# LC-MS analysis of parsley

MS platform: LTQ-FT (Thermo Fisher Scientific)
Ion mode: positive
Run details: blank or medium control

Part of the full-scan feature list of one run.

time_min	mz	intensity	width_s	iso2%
33.20	526.201	1.5e3	23	-
33.25	613.903	1.8e3	27	-
33.25	552.510	1.6e3	23	-
33.25	502.284	1.1e3	13	-
33.25	480.447	1.0e3	23	-
33.36	649.991	1.4e3	40	-
33.43	613.882	1.8e3	40	-
33.43	294.264	1.5e3	697	-
33.48	227.983	1.9e3	17	-
33.48	552.493	1.3e3	14	-
33.54	232.980	1.2e3	36	-
33.59	736.637	1.6e3	88	-
33.64	613.866	2.0e3	52	-
33.64	227.983	1.9e3	19	-
33.64	690.595	1.6e3	49	-
33.64	480.421	1.3e3	43	-
33.75	649.995	1.2e3	19	-
33.81	342.337	1.3e3	2182	-
33.81	409.247	1.0e3	46	-
33.86	198.185	1.7e3	29	-
33.91	526.175	1.7e3	91	-
33.91	1381.168	1.1e3	56	-
33.97	613.874	2.0e3	52	-
33.97	581.568	1.8e3	65	-
33.97	552.487	1.7e3	65	-
33.97	526.184	1.7e3	46	-
33.97	287.222	1.3e3	123	-
33.97	232.980	1.1e3	16	-
33.97	409.253	1.1e3	29	-
33.97	502.259	1.0e3	46	-
33.97	441.990	1.0e3	46	-
34.02	283.175	1.4e3	78	-
34.02	279.159	1.4e3	603	-
34.02	604.385	1.0e3	179	-
34.07	552.482	1.8e3	56	-
34.07	736.641	1.7e3	26	-
34.07	198.185	1.6e3	19	-
34.13	632.416	1.7e3	211	-
34.18	552.505	1.1e3	29	-
34.24	613.898	1.8e3	19	-
34.34	232.980	1.1e3	19	-
34.40	227.983	1.9e3	42	-
34.40	198.185	1.7e3	19	-
34.51	581.560	1.6e3	71	-
34.51	736.630	1.0e3	16	-
34.61	198.185	1.6e3	16	-
34.67	613.866	1.7e3	36	-
34.67	552.491	1.7e3	87	-
34.67	480.435	1.1e3	52	-
34.72	581.579	1.8e3	55	-
34.72	526.191	1.5e3	32	-
34.72	502.274	1.0e3	55	-
34.72	736.662	1.0e3	55	-
34.78	199.988	2.4e3	94	-
34.83	613.886	1.9e3	32	-
34.88	227.983	1.9e3	65	-
34.88	232.980	1.1e3	45	-
34.99	198.185	1.6e3	23	-
35.04	480.429	1.1e3	61	-
35.04	789.268	9.9e2	61	-
35.21	199.988	2.1e3	23	-
35.31	552.506	1.8e3	36	-
35.37	198.185	1.8e3	29	-
35.37	502.283	1.1e3	26	-
35.42	199.988	1.9e3	23	-
35.48	581.588	1.9e3	16	-
35.58	581.559	1.1e3	13	-
35.64	198.185	1.9e3	32	-
35.64	552.496	1.6e3	45	-
35.64	526.182	1.4e3	16	-
35.64	480.429	1.1e3	19	-
35.75	344.228	1.4e3	23	-
35.80	327.201	3.1e3	45	-
35.80	287.222	1.1e3	23	-
35.91	199.988	2.0e3	26	-
35.91	613.911	1.0e3	32	-
35.96	613.897	2.0e3	42	-
35.96	690.632	1.7e3	42	-
35.96	526.201	1.6e3	48	-
35.96	480.445	1.2e3	19	-
35.96	409.269	9.8e2	16	-
36.01	562.512	1.0e3	97	-
36.07	552.497	1.7e3	23	-
36.07	526.182	1.6e3	45	-
36.12	199.988	2.2e3	26	-
36.12	613.865	1.8e3	19	-
36.12	480.421	1.1e3	23	-
36.18	198.185	1.8e3	26	-
36.18	613.852	1.0e3	26	-
36.18	581.544	9.8e2	26	-
36.28	581.587	1.7e3	10	-
36.28	526.199	1.5e3	10	-
36.28	650.008	1.5e3	10	-
36.34	613.876	2.1e3	55	-
36.34	552.489	1.7e3	36	-
36.50	613.883	2.0e3	32	-
36.50	581.574	1.9e3	36	-
36.50	552.495	1.8e3	45	-
36.50	526.188	1.6e3	39	-
36.50	649.991	1.6e3	29	-
